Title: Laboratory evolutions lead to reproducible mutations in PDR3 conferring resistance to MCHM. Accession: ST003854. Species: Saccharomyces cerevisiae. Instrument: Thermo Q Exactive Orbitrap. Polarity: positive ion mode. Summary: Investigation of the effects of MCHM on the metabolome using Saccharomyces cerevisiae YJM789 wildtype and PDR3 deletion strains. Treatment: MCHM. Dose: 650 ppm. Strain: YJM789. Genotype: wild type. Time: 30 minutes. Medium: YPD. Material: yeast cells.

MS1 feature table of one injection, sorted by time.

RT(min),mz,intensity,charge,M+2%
3.74,138.066,7.8e4,-,-
3.75,156.966,3.0e5,-,-
3.75,176.972,2.7e5,-,-
3.75,90.092,2.0e5,-,-
3.75,61.048,1.7e5,-,-
3.75,162.002,1.4e5,-,-
3.75,165.994,9.9e4,-,-
3.75,261.037,8.4e4,-,-
3.75,189.997,8.0e4,-,-
3.75,116.002,7.2e4,-,-
3.77,377.924,2.2e5,-,-
3.77,122.552,1.5e5,-,-
3.77,247.943,1.4e5,-,-
3.77,110.009,9.3e4,-,-
3.77,332.562,8.0e4,-,-
3.78,243.102,2.0e5,-,-
3.78,311.147,1.8e5,-,-
3.78,193.007,1.5e5,-,-
3.78,96.961,1.2e5,-,-
3.78,166.955,1.2e5,-,-
3.78,163.998,1.0e5,-,-
3.78,292.285,9.4e4,-,-
3.78,159.969,9.3e4,-,-
3.78,121.072,9.1e4,-,-
3.78,136.076,7.9e4,-,-
3.78,103.051,7.6e4,-,-
3.79,170.022,1.8e6,-,-
3.79,276.181,3.5e5,-,-
3.79,181.978,3.1e5,-,-
3.79,140.951,2.8e5,-,-
3.79,278.196,2.5e5,-,-
3.79,251.950,2.5e5,-,-
3.79,112.520,2.4e5,-,-
3.79,251.960,1.9e5,-,-
3.79,111.024,1.7e5,-,-
3.79,193.989,1.5e5,-,-
3.79,217.999,1.2e5,-,-
3.79,289.165,1.2e5,-,-
3.79,328.195,8.9e4,-,-
3.79,126.990,7.0e4,-,-
3.81,162.998,1.2e6,-,-
3.81,125.530,8.3e5,-,-
3.81,165.983,5.5e5,-,-
3.81,169.998,2.7e5,-,-
3.81,126.972,2.5e5,-,-
3.81,159.965,1.6e5,-,-
3.81,248.186,1.1e5,-,-
3.81,117.025,7.8e4,-,-
3.81,174.088,7.6e4,-,-
3.81,184.486,7.2e4,-,-
3.81,101.060,6.9e4,-,-
3.82,167.999,1.2e6,-,-
3.82,116.525,9.0e5,-,-
3.82,194.118,5.4e5,-,-
3.82,306.191,3.4e5,-,-
3.82,137.038,3.3e5,-,-
3.82,153.501,2.0e5,-,-
3.82,299.913,1.3e5,-,-
3.82,168.999,1.2e5,-,-
3.82,172.988,1.2e5,-,-
3.82,228.987,9.8e4,-,-
3.82,118.522,9.1e4,-,-
3.83,171.035,6.9e5,-,-
3.83,94.547,5.6e5,-,-
3.83,200.992,4.1e5,-,-
3.83,281.136,1.8e5,-,-
3.83,177.967,1.6e5,-,-
3.83,117.935,1.2e5,-,-
3.83,209.999,1.2e5,-,-
3.83,98.009,1.1e5,-,-
3.83,119.014,9.7e4,-,-
3.83,247.154,8.5e4,-,-
3.83,219.989,7.2e4,-,-
3.85,190.993,7.2e5,-,-
3.85,218.994,6.0e5,-,-
3.85,210.933,2.7e5,-,-
3.85,190.999,1.8e5,-,-
3.85,294.462,1.7e5,-,-
3.85,205.962,1.7e5,-,-
3.85,137.987,1.2e5,-,-
3.85,120.025,1.1e5,-,-
3.85,188.998,1.1e5,-,-
3.85,126.030,9.8e4,-,-
3.85,181.989,8.4e4,-,-
3.86,94.547,4.9e5,-,-
3.86,162.046,4.2e5,-,-
3.86,132.036,3.4e5,-,-
3.86,246.989,1.5e5,-,-
3.86,108.023,1.1e5,-,-
3.86,182.004,9.7e4,-,-
3.86,126.055,9.0e4,-,-
3.86,199.976,8.1e4,-,-
3.86,150.076,7.6e4,-,-
3.86,275.185,7.2e4,-,-
3.88,275.974,2.8e5,-,-
3.88,260.996,2.0e5,-,-
3.88,304.892,1.6e5,-,-
3.88,165.994,6.3e4,-,-
3.89,233.175,1.4e6,-,-
3.89,82.023,3.8e5,-,-
3.89,213.983,1.9e5,-,-
3.89,209.946,1.8e5,-,-
3.89,112.520,1.8e5,-,-
3.89,61.048,1.6e5,-,-
3.89,192.003,1.5e5,-,-
3.89,211.004,1.3e5,-,-
3.89,202.510,1.3e5,-,-
3.89,193.504,1.1e5,-,-
3.89,199.996,1.1e5,-,-
3.89,196.155,1.1e5,-,-
3.89,214.152,7.9e4,-,-
3.89,168.123,7.8e4,-,-
3.90,83.072,2.8e5,-,-
3.90,253.963,1.5e5,-,-
3.90,111.024,1.4e5,-,-
3.90,248.148,1.3e5,-,-
3.90,181.051,1.3e5,-,-
3.90,180.022,9.3e4,-,-
3.90,375.238,8.3e4,-,-
3.90,238.000,7.7e4,-,-
3.90,191.962,6.3e4,-,-
3.92,83.058,8.2e5,-,-
3.92,134.081,2.3e5,-,-
3.92,234.132,1.1e5,-,-
3.92,253.953,1.1e5,-,-
3.92,100.076,1.0e5,-,-
3.92,115.087,8.9e4,-,-
3.92,172.153,8.6e4,-,-
3.92,96.045,7.8e4,-,-
3.93,62.038,5.4e5,-,-
3.93,83.072,3.3e5,-,-
3.93,142.939,7.5e4,-,-
3.93,290.196,6.0e4,-,-
3.94,354.717,2.7e5,2,-
3.94,342.190,1.8e5,-,-
3.94,569.381,1.1e5,-,-
3.94,282.911,7.9e4,-,-
3.94,223.118,6.5e4,-,-
3.94,120.056,6.5e4,-,-
3.96,547.400,1.0e6,1,7
3.96,140.011,9.7e5,-,-
3.96,215.126,7.9e4,-,-
3.96,104.071,7.3e4,-,-
3.97,106.050,8.7e4,-,-
3.97,133.086,6.1e4,-,-
3.97,681.483,6.1e4,-,-
3.98,84.058,1.3e6,-,-
3.98,179.127,6.8e4,-,-
3.98,136.076,5.9e4,-,-
3.98,113.071,4.5e4,-,-
4.00,97.077,2.6e5,-,-
4.00,289.154,5.4e4,-,-
4.01,83.064,1.2e6,-,-
4.01,56.050,6.9e5,-,-
4.01,421.262,5.2e4,-,-
4.01,156.139,5.1e4,-,-
4.02,83.059,7.7e5,-,-
4.02,83.072,3.8e5,-,-
4.02,279.159,9.4e4,-,-
4.02,183.966,6.7e4,-,-
4.02,169.123,5.3e4,-,-
4.02,565.567,5.1e4,-,-
4.02,116.079,3.8e4,-,-
4.04,83.058,9.3e5,-,-
4.04,83.073,2.6e5,-,-
4.04,257.139,5.2e4,-,-
4.04,163.133,5.1e4,-,-
4.04,127.112,4.1e4,-,-
4.04,253.180,4.0e4,-,-
4.05,83.051,3.4e5,-,-
4.05,269.176,6.3e4,-,-
4.05,171.077,5.7e4,-,-
4.05,62.061,5.4e4,-,-
4.06,83.071,1.9e5,-,-
4.08,227.164,6.3e4,-,-
4.08,322.186,4.9e4,-,-
4.08,143.107,3.7e4,-,-
4.09,69.071,4.1e4,-,-
4.10,369.352,2.3e5,1,-
4.10,241.144,6.5e4,-,-
4.10,269.211,6.3e4,-,-
4.10,185.118,6.2e4,-,-
4.10,191.164,5.7e4,-,-
4.10,98.097,5.1e4,-,-
4.12,271.227,6.0e4,-,-
4.13,446.254,6.0e4,-,-
4.13,127.076,4.5e4,-,-
4.14,83.059,8.1e5,-,-
4.14,275.258,1.8e5,-,-
4.14,114.074,9.7e4,-,-
4.14,345.154,9.6e4,-,-
4.14,215.092,5.6e4,-,-
4.14,745.364,5.4e4,-,-
4.14,142.123,5.4e4,-,-
4.16,373.186,3.6e5,1,-
4.16,303.144,1.7e5,-,-
4.16,285.134,1.5e5,-,-
4.16,199.170,7.1e4,-,-
4.16,295.152,6.7e4,-,-
4.16,341.196,5.1e4,-,-
4.16,492.280,4.7e4,-,-
4.16,269.138,4.7e4,-,-
4.16,300.290,4.1e4,-,-
4.17,83.065,1.9e5,-,-
4.17,245.137,1.0e5,-,-
4.17,233.079,9.5e4,-,-
4.17,305.137,8.4e4,-,-
4.17,211.133,7.8e4,-,-
4.17,129.128,6.0e4,-,-
4.17,419.316,5.4e4,-,-
4.17,131.071,5.4e4,-,-
4.17,255.196,5.1e4,-,-
4.17,443.226,4.6e4,-,-
4.18,57.071,5.9e4,-,-
4.20,83.065,3.5e5,-,-
4.20,284.295,6.6e4,-,-
4.20,209.154,4.8e4,-,-
4.20,151.112,4.6e4,-,-
4.20,313.163,4.6e4,-,-
4.21,229.166,2.9e5,-,-
4.21,247.177,9.7e4,-,-
4.21,195.102,7.6e4,-,-
4.21,277.105,6.7e4,-,-
4.21,303.290,6.6e4,-,-
4.21,239.164,5.8e4,-,-
4.22,83.050,2.0e5,-,-
4.22,221.186,1.1e5,-,-
4.22,120.081,6.5e4,-,-
4.22,397.221,4.9e4,-,-
4.22,189.053,4.7e4,-,-
4.28,75.056,6.1e4,-,-
4.28,707.440,5.2e4,-,-
4.28,104.071,5.1e4,-,-
4.29,195.161,1.8e5,-,-
4.29,89.072,8.6e4,-,-
4.29,131.101,6.5e4,-,-
4.29,111.081,5.6e4,-,-
4.29,143.082,5.1e4,-,-
4.29,311.147,4.6e4,-,-
4.30,265.112,1.1e5,-,-
4.30,193.145,7.8e4,-,-
4.30,421.263,6.3e4,-,-
4.30,157.046,5.0e4,-,-
4.32,133.106,6.4e4,-,-
4.32,137.082,6.2e4,-,-
4.32,237.149,5.9e4,-,-
4.32,364.197,5.2e4,-,-
4.32,664.457,4.4e4,-,-
4.33,138.103,6.2e4,-,-
4.33,67.030,5.4e4,-,-
4.33,117.066,5.1e4,-,-
4.34,356.192,4.9e4,-,-
4.36,158.041,9.0e4,-,-
4.36,141.114,6.4e4,-,-
4.36,385.272,5.5e4,-,-
4.36,291.253,5.4e4,-,-
4.37,312.166,5.9e4,-,-
4.37,492.280,5.8e4,-,-
4.38,384.347,6.4e4,-,-
4.38,57.071,5.8e4,-,-
4.40,271.154,6.6e4,-,-
4.41,237.170,6.0e4,-,-
4.41,315.179,5.3e4,-,-
4.42,60.047,8.3e4,-,-
4.42,338.317,5.1e4,-,-
4.44,490.301,5.8e4,-,-
4.44,398.239,5.8e4,-,-
4.44,344.207,5.1e4,-,-
4.45,227.164,5.8e4,-,-
4.45,356.192,5.6e4,-,-
4.45,379.325,5.3e4,-,-
4.45,393.286,4.6e4,-,-
4.46,133.060,7.1e4,-,-
4.46,541.278,6.0e4,-,-
4.46,520.312,5.7e4,-,-
4.46,138.092,5.3e4,-,-
4.46,89.060,5.2e4,-,-
4.48,114.030,7.3e4,-,-
4.48,443.335,5.1e4,-,-
4.48,209.139,5.1e4,-,-
4.48,126.128,4.7e4,-,-
4.49,119.061,5.4e4,-,-
4.50,155.093,6.5e4,-,-
4.50,123.092,5.4e4,-,-
4.50,282.280,5.3e4,-,-
4.50,392.301,5.3e4,-,-
4.50,289.164,5.1e4,-,-
4.50,326.342,4.8e4,-,-
4.52,57.070,5.4e4,-,-
4.52,140.082,5.3e4,-,-
4.53,397.220,6.3e4,-,-
4.53,604.333,6.0e4,-,-
4.53,537.536,4.9e4,-,-
4.54,454.301,5.5e4,-,-
4.56,61.049,1.5e5,-,-
4.56,338.217,5.9e4,-,-
4.57,681.484,5.7e4,-,-
4.57,139.123,5.2e4,-,-
4.60,195.138,6.3e4,-,-
4.60,100.076,5.7e4,-,-
4.60,351.294,5.6e4,-,-
4.60,460.290,5.4e4,-,-
4.60,195.102,5.3e4,-,-
4.60,279.159,4.7e4,-,-
4.61,61.039,1.9e5,-,-
4.61,441.189,5.3e4,-,-
4.61,267.160,5.2e4,-,-
4.62,549.382,6.3e4,-,-
4.62,235.119,5.6e4,-,-
4.62,372.223,5.4e4,-,-
4.62,88.051,5.2e4,-,-
4.62,124.040,5.2e4,-,-
4.64,241.144,6.0e4,-,-
4.64,226.180,5.9e4,-,-
4.64,322.186,5.4e4,-,-
4.65,83.064,1.9e5,-,-
4.65,291.253,5.8e4,-,-
4.65,330.191,5.5e4,-,-
4.65,59.050,5.0e4,-,-
4.66,137.108,5.6e4,-,-
4.66,223.118,5.2e4,-,-
4.68,137.046,7.0e4,-,-
4.68,321.131,6.1e4,-,-
4.68,558.348,5.5e4,-,-
4.68,91.055,5.3e4,-,-
4.70,490.301,6.3e4,-,-
4.72,130.065,5.8e4,-,-
4.73,506.333,7.3e4,-,-
4.73,520.312,6.7e4,-,-
4.73,404.337,6.5e4,-,-
4.73,400.218,6.4e4,-,-
4.73,155.118,5.8e4,-,-
4.73,256.300,5.7e4,-,-
4.73,268.212,5.5e4,-,-
4.73,160.133,5.3e4,-,-
4.73,114.103,5.1e4,-,-
4.74,408.296,6.3e4,-,-
4.74,469.393,6.0e4,-,-
4.74,398.239,5.8e4,-,-
4.76,139.123,6.2e4,-,-
4.77,358.368,7.1e4,-,-
4.77,352.306,6.8e4,-,-
4.77,338.317,5.9e4,-,-
4.77,362.305,5.1e4,-,-
4.78,408.223,6.5e4,-,-
4.78,83.072,6.0e4,-,-
4.78,452.322,5.5e4,-,-
4.80,396.333,6.3e4,-,-
4.81,158.118,6.7e4,-,-
4.81,538.323,5.1e4,-,-
4.82,473.345,6.6e4,-,-
4.82,286.201,6.5e4,-,-
4.82,111.056,6.0e4,-,-
4.82,139.112,5.9e4,-,-
4.85,269.176,6.9e4,-,-
4.85,244.227,5.9e4,-,-
4.86,117.139,5.4e4,-,-
4.88,480.281,6.4e4,-,-
4.88,492.317,6.3e4,-,-
4.88,267.160,5.5e4,-,-
4.88,57.071,5.2e4,-,-
4.93,383.277,5.2e4,-,-
